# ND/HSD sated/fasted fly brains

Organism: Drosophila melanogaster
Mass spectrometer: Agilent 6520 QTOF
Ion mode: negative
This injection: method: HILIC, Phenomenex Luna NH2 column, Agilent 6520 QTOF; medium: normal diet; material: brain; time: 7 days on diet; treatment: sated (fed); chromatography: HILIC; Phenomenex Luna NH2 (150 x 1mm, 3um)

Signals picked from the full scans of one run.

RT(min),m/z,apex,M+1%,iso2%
20.96,116.963,2.9e3,-,-
21.03,502.994,3.9e3,25,14
21.03,374.156,3.0e3,20,-
21.04,347.040,3.3e4,13,3
21.04,425.016,3.9e3,18,-
21.16,158.082,8.8e3,9,-
21.18,246.062,2.0e4,-,-
21.18,202.071,4.6e3,17,-
21.18,228.052,4.2e3,-,-
21.28,1040.039,1.3e4,30,-
21.28,119.036,1.0e4,-,-
21.28,806.988,4.9e3,-,-
21.41,1040.040,1.1e4,28,-
21.41,119.036,9.4e3,-,-
21.53,204.033,2.5e4,-,-
21.53,82.067,5.6e3,8,-
21.54,248.024,2.1e4,11,7
21.54,126.056,9.4e3,12,-
21.54,1040.038,7.7e3,-,-
21.54,170.046,3.3e3,-,-
21.59,205.036,5.0e3,-,-
21.64,377.992,5.6e3,-,-
21.64,111.009,2.9e3,-,-
21.66,371.974,3.7e3,-,-
21.66,456.967,3.1e3,22,-
21.68,197.040,6.7e4,-,-
21.68,191.020,4.5e4,8,-
21.68,378.991,1.7e4,15,12
21.68,372.971,1.2e4,22,14
21.68,116.026,1.0e4,-,-
21.68,301.013,8.5e3,10,-
21.68,294.993,6.4e3,16,-
21.68,377.994,4.1e3,-,-
21.73,980.018,2.3e5,21,5
21.73,805.985,3.1e4,16,-
21.73,1040.038,1.5e4,26,-
21.73,119.036,8.9e3,-,-
22.04,1040.039,1.3e4,26,-
22.18,323.933,3.6e3,-,-
22.19,167.979,3.1e3,-,-
22.23,119.037,9.7e3,-,-
22.23,982.999,4.7e3,20,-
22.23,705.990,3.2e3,-,-
22.24,805.986,2.6e4,18,-
22.24,1040.039,1.2e4,29,-
22.24,210.917,3.9e3,-,-
22.69,426.022,6.6e3,15,-
22.69,441.040,6.2e3,-,-
22.98,286.912,3.8e3,-,-
23.19,980.018,3.7e5,21,4
23.19,805.986,4.8e4,17,2
23.19,1040.040,2.5e4,27,-
23.19,119.036,1.9e4,-,-
23.19,999.922,1.2e4,19,-
23.19,982.999,7.0e3,-,-
23.19,705.993,6.2e3,-,-
23.19,880.024,3.7e3,27,-
23.33,210.919,4.2e3,-,-
23.39,462.066,3.2e3,14,-
23.41,230.530,3.7e3,-,-
23.59,1040.037,9.7e3,36,7
23.73,258.921,8.8e3,-,-
23.73,155.947,5.3e3,-,-
23.73,234.920,4.3e3,-,-
23.91,1040.037,7.9e3,28,-
24.28,312.899,3.2e3,-,-
24.46,1040.038,8.5e3,-,-
24.63,233.924,3.7e3,-,-
24.64,136.937,1.1e4,-,-
24.64,173.958,8.3e3,-,-
24.66,805.985,3.0e4,17,3
24.66,1040.038,1.3e4,29,-
24.66,119.036,1.2e4,-,-
24.71,194.938,3.5e3,-,-
24.88,207.069,3.4e3,-,-
24.98,270.881,3.4e3,-,-
24.99,210.919,3.7e3,-,-
25.28,980.016,3.7e5,20,4
25.28,805.984,4.6e4,15,-
25.28,1040.038,2.4e4,26,5
25.28,119.036,1.7e4,8,-
25.28,999.921,1.0e4,20,98
25.28,982.998,6.8e3,15,-
25.28,705.991,5.9e3,12,-
25.28,966.998,5.8e3,23,-
25.28,880.021,4.8e3,-,-
25.89,207.070,3.0e3,-,-
26.06,155.948,4.3e3,-,-
26.24,156.946,4.4e3,-,-
26.26,234.922,3.9e3,-,-
26.31,352.858,4.1e3,-,-
26.31,294.889,3.1e3,-,-
26.39,234.919,3.9e3,-,-
26.43,535.809,3.2e3,-,-
26.49,156.948,4.0e3,-,-
26.84,173.958,7.8e3,-,-
26.84,234.922,4.2e3,-,-
26.86,412.825,4.9e3,32,-
26.86,233.925,4.2e3,-,-
26.88,172.958,7.6e4,-,-
